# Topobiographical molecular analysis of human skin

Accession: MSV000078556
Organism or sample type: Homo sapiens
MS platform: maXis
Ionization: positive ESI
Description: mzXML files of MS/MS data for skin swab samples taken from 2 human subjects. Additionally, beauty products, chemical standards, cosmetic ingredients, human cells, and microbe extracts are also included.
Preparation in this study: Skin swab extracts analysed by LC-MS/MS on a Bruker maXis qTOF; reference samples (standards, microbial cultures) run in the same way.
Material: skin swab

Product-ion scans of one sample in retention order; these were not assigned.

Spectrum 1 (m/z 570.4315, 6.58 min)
Top, > 60 %:
553.428
High, 25–60 %:
177.108; 554.431
Mid, 5–25 %:
133.084; 149.060; 183.208; 221.138; 224.156; 227.232; 265.162; 271.261; 315.288; 353.219; 371.223; 372.236; 373.241; 465.375; 472.282; 480.803; 481.300; 509.398; 555.443

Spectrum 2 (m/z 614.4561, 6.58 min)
Top, > 60 %:
597.456; 598.457
High, 25–60 %:
149.056; 163.028; 177.107; 233.066; 251.079; 271.261; 315.287; 337.102; 353.215; 517.368; 582.865; 599.468; 612.463
Mid, 5–25 %:
115.074; 133.084; 272.268; 281.191; 283.144; 287.257; 365.121

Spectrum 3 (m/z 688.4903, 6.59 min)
Top, > 60 %:
671.495
High, 25–60 %:
301.271; 503.303; 672.495; 685.505; 686.516
Mid, 5–25 %:
117.091; 133.087; 134.089; 175.097; 177.111; 221.138; 223.157; 257.247; 277.095; 315.290; 316.281; 337.106; 353.219; 365.134; 673.510; 681.974

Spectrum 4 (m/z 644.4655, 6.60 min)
Top, > 60 %:
627.464; 628.470
Mid, 5–25 %:
133.084; 149.060; 177.112; 223.144; 257.246; 265.165; 272.265; 301.269; 309.187; 365.132; 366.136; 397.240; 416.256; 459.274; 496.371; 547.339; 561.397; 637.828; 641.482; 642.498

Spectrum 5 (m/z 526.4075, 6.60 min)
Top, > 60 %:
509.402
High, 25–60 %:
133.084; 177.112; 327.199; 510.408
Mid, 5–25 %:
125.132; 131.086; 159.058; 183.207; 199.120; 221.135; 240.118; 245.135; 261.183; 265.163; 299.275; 309.191; 315.286; 421.339; 428.758; 436.773; 507.369

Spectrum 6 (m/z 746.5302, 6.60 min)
Top, > 60 %:
729.536; 730.539
High, 25–60 %:
133.087; 221.134; 428.143; 547.334; 731.547
Mid, 5–25 %:
105.030; 201.159; 226.027; 276.996; 287.166; 307.165; 331.215; 371.250; 408.176; 459.332; 463.244; 505.569; 541.576; 727.474; 727.530

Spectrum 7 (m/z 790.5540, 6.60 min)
Top, > 60 %:
773.560
High, 25–60 %:
133.084; 213.127; 589.947; 774.566
Mid, 5–25 %:
117.087; 118.077; 135.104; 181.192; 183.205; 207.116; 223.166; 227.128; 239.182; 249.163; 265.141; 309.224; 315.281; 345.196; 369.868; 490.929; 775.576

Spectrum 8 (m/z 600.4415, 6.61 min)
Top, > 60 %:
583.233
High, 25–60 %:
177.047; 365.001; 584.233
Mid, 5–25 %:
133.038; 178.049; 221.059; 257.154; 261.015; 265.066; 301.165; 302.168; 327.078; 353.095; 415.106; 416.103; 495.210; 585.232; 597.246
Low, ≤ 5 %:
113.093; 163.016; 496.219

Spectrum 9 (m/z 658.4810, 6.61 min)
Top, > 60 %:
561.196; 641.255
High, 25–60 %:
177.048; 562.201; 642.261
Mid, 5–25 %:
101.023; 133.037; 200.992; 213.040; 221.059; 265.074; 313.101; 315.175; 365.008; 366.163; 415.103; 459.116; 543.191; 553.235; 563.213; 643.252; 644.268

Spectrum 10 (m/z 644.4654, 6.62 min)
Top, > 60 %:
365.006; 429.217; 627.242
High, 25–60 %:
133.036; 177.047; 221.060; 257.150; 315.173; 430.225; 447.227; 448.215; 561.193; 562.192; 628.245; 641.250
Mid, 5–25 %:
265.072; 301.165; 311.089; 321.138; 460.115; 637.657; 642.272

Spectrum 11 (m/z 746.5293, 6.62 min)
Top, > 60 %:
729.277
Mid, 5–25 %:
111.077; 117.050; 133.038; 177.050; 188.975; 221.059; 245.054; 265.068; 271.161; 283.171; 291.093; 293.850; 336.979; 353.097; 397.095; 426.994; 429.013; 470.380; 547.154; 730.280; 731.283

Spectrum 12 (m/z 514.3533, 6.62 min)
Top, > 60 %:
512.233
High, 25–60 %:
495.211; 505.681
Mid, 5–25 %:
133.037; 295.123; 327.093; 415.118; 496.217; 506.187; 506.686; 508.161; 508.660
Low, ≤ 5 %:
117.050; 124.035; 134.043; 177.045; 296.093; 417.092; 484.671; 497.169; 497.680; 511.227

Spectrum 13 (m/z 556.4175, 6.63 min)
Top, > 60 %:
539.033
High, 25–60 %:
132.990; 540.034
Mid, 5–25 %:
162.955; 176.986; 220.980; 257.063; 264.973; 301.057; 370.964; 371.964; 495.039; 541.033; 553.038; 554.049
Low, ≤ 5 %:
117.008; 133.992; 177.985; 213.070; 326.969; 507.007; 521.020

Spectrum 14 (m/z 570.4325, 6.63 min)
Top, > 60 %:
553.037
High, 25–60 %:
554.041
Mid, 5–25 %:
132.992; 176.984; 220.978; 264.977; 271.071; 308.968; 315.066; 370.964; 509.054; 555.041
Low, ≤ 5 %:
282.976; 316.060; 326.964; 352.970; 364.883; 371.967; 510.057

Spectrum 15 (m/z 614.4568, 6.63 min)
Top, > 60 %:
597.033
High, 25–60 %:
414.955; 598.031
Mid, 5–25 %:
117.010; 125.041; 132.990; 176.984; 220.979; 264.974; 270.960; 271.068; 308.958; 309.972; 315.075; 336.865; 415.959; 575.994; 599.039; 612.901
Low, ≤ 5 %:
229.989; 429.075; 467.072

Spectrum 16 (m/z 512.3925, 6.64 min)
Top, > 60 %:
495.036
High, 25–60 %:
496.040
Mid, 5–25 %:
132.990; 176.985; 220.980; 257.064; 264.972; 301.058; 326.969; 414.469; 497.041
Low, ≤ 5 %:
213.069; 221.982; 238.984; 308.973; 315.064; 327.971; 405.955; 407.049; 505.505

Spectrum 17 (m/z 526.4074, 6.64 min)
Top, > 60 %:
509.042
High, 25–60 %:
326.967
Mid, 5–25 %:
132.991; 176.985; 220.980; 271.071; 282.970; 315.065; 327.972; 510.044; 511.046
Low, ≤ 5 %:
194.982; 221.984; 227.073; 238.977; 244.965; 264.974; 308.977; 316.061; 403.055; 507.009

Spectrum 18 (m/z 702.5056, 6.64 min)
Top, > 60 %:
364.876; 604.995; 685.022
High, 25–60 %:
132.992; 162.957; 220.979; 342.907; 605.992; 686.028
Mid, 5–25 %:
104.958; 164.868; 174.986; 176.986; 222.996; 264.974; 265.980; 315.066; 502.950; 586.994; 606.999; 700.902; 700.967

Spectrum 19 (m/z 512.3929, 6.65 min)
Top, > 60 %:
495.213
High, 25–60 %:
133.037
Mid, 5–25 %:
177.048; 221.059; 257.155; 301.164; 327.084; 496.214; 497.216
Low, ≤ 5 %:
213.145; 258.155; 265.072; 283.073; 309.081; 328.086; 505.686; 509.215

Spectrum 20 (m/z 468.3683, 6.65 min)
Top, > 60 %:
451.202
High, 25–60 %:
133.037; 283.073; 452.204
Mid, 5–25 %:
177.048; 221.059; 257.154; 258.156; 284.077; 301.164; 362.090; 453.207
Low, ≤ 5 %:
134.040; 169.135; 213.144; 363.179; 371.099; 407.192

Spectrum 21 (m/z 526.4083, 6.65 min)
Top, > 60 %:
509.224
High, 25–60 %:
327.086; 510.227
Mid, 5–25 %:
133.036; 177.049; 221.056; 283.074; 315.175; 328.086; 511.228
Low, ≤ 5 %:
183.143; 227.047; 239.063; 271.165; 403.201

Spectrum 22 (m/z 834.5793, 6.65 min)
Top, > 60 %:
817.298
High, 25–60 %:
133.036; 177.049; 309.082; 737.240; 818.296; 819.298
Mid, 5–25 %:
89.032; 109.025; 221.059; 271.166; 307.060; 356.124; 371.087; 393.073; 417.095; 485.125; 670.094; 729.312; 752.705; 773.289; 820.317

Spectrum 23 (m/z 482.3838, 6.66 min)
Top, > 60 %:
465.211
High, 25–60 %:
283.073; 466.213
Mid, 5–25 %:
133.037; 177.049; 183.143; 271.165; 284.075; 315.175; 467.217
Low, ≤ 5 %:
221.056; 227.155; 239.064; 265.069

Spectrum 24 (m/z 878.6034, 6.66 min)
Top, > 60 %:
781.252; 861.309
High, 25–60 %:
133.037; 183.140; 299.025; 354.090; 862.314; 863.307
Mid, 5–25 %:
89.028; 198.918; 221.053; 227.155; 231.042; 242.905; 297.940; 307.070; 345.125; 477.155; 561.139; 707.079; 782.087; 782.266

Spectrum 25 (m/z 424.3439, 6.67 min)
Top, > 60 %:
407.336
High, 25–60 %:
239.147
Mid, 5–25 %:
133.084; 169.193; 177.111; 213.219; 240.150; 257.245; 408.339
Low, ≤ 5 %:
301.274; 318.197; 409.340

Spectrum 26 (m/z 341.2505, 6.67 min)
Top, > 60 %:
163.073
High, 25–60 %:
105.032
Mid, 5–25 %:
95.084; 98.975; 116.053; 121.104; 135.118; 163.037; 164.079; 175.147; 189.036; 189.154; 240.953; 280.075; 297.239; 303.223; 314.166; 317.934; 339.110; 339.308
Low, ≤ 5 %:
111.041; 154.108

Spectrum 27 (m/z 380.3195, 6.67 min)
Top, > 60 %:
363.309
High, 25–60 %:
195.121
Mid, 5–25 %:
133.085; 151.093; 177.110; 196.125; 257.245; 364.311
Low, ≤ 5 %:
134.093; 213.221; 275.253; 301.272; 365.308

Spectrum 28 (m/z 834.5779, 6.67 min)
Top, > 60 %:
817.586
High, 25–60 %:
737.502; 818.597
Mid, 5–25 %:
157.103; 177.107; 221.129; 265.158; 265.189; 271.259; 284.689; 309.184; 315.289; 353.213; 426.209; 466.253; 676.342; 691.655; 693.947; 733.563; 738.509; 773.559; 819.576

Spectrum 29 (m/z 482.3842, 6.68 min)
Top, > 60 %:
465.377
High, 25–60 %:
283.174
Mid, 5–25 %:
131.067; 133.084; 177.110; 183.209; 221.138; 271.263; 284.179; 466.379
Low, ≤ 5 %:
195.121; 227.237; 239.150; 467.384

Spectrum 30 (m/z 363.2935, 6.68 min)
Top, > 60 %:
133.084; 163.073; 195.121
High, 25–60 %:
164.079; 177.111
Mid, 5–25 %:
89.058; 105.032; 107.072; 108.078; 117.090; 151.093; 165.085; 165.125; 170.201; 177.971; 196.125; 219.142; 257.247; 279.992; 283.084; 313.082; 332.207
